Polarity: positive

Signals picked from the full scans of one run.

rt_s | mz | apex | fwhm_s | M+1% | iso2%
282 | 873.312 | 5.8e1 | 7 | - | -
282 | 783.279 | 4.9e1 | 4 | 54 | -
282 | 512.178 | 3.6e1 | 4 | - | -
283 | 374.135 | 7.2e1 | 4 | - | -
284 | 397.153 | 4.9e1 | 8 | - | -
284 | 237.108 | 7.6e1 | 4 | - | -
286 | 325.101 | 4.7e1 | 5 | - | -
286 | 373.129 | 3.9e1 | 4 | - | -
287 | 102.013 | 4.9e1 | 10 | - | -
287 | 355.110 | 8.0e1 | 6 | - | -
287 | 130.008 | 6.1e1 | 40 | - | -
289 | 1019.353 | 6.3e1 | 6 | - | -
289 | 182.973 | 3.4e1 | 6 | - | -
289 | 154.987 | 3.8e1 | 10 | - | -
292 | 527.160 | 8.8e1 | 5 | - | -
292 | 413.004 | 7.7e1 | 5 | - | -
292 | 412.000 | 7.7e1 | 3 | - | -
292 | 499.059 | 3.9e1 | 5 | - | -
292 | 350.000 | 1.3e2 | 6 | - | -
292 | 700.131 | 1.1e2 | 2 | - | -
292 | 1079.125 | 9.5e1 | 3 | 49 | -
292 | 619.054 | 6.9e1 | 3 | 38 | -
292 | 1038.222 | 6.7e1 | 4 | 73 | -
292 | 739.061 | 6.7e1 | 3 | - | -
292 | 601.042 | 5.7e1 | 3 | - | -
292 | 1048.160 | 4.8e1 | 3 | 72 | -
292 | 513.188 | 4.3e1 | 4 | - | -
292 | 547.119 | 3.8e1 | 4 | - | -
292 | 1070.122 | 3.6e1 | 2 | - | -
293 | 395.001 | 1.3e2 | 5 | 30 | 21
293 | 1385.222 | 1.3e2 | 3 | 71 | -
293 | 987.165 | 1.0e2 | 5 | 55 | 24
293 | 704.131 | 9.3e1 | 3 | - | -
293 | 531.089 | 7.5e1 | 4 | - | -
293 | 545.107 | 7.2e1 | 4 | - | -
293 | 1413.186 | 6.0e1 | 4 | - | -
293 | 207.290 | 5.9e1 | 2 | - | -
293 | 1043.169 | 5.6e1 | 3 | 60 | -
293 | 1019.181 | 5.3e1 | 3 | - | -
293 | 361.131 | 4.3e1 | 4 | - | -
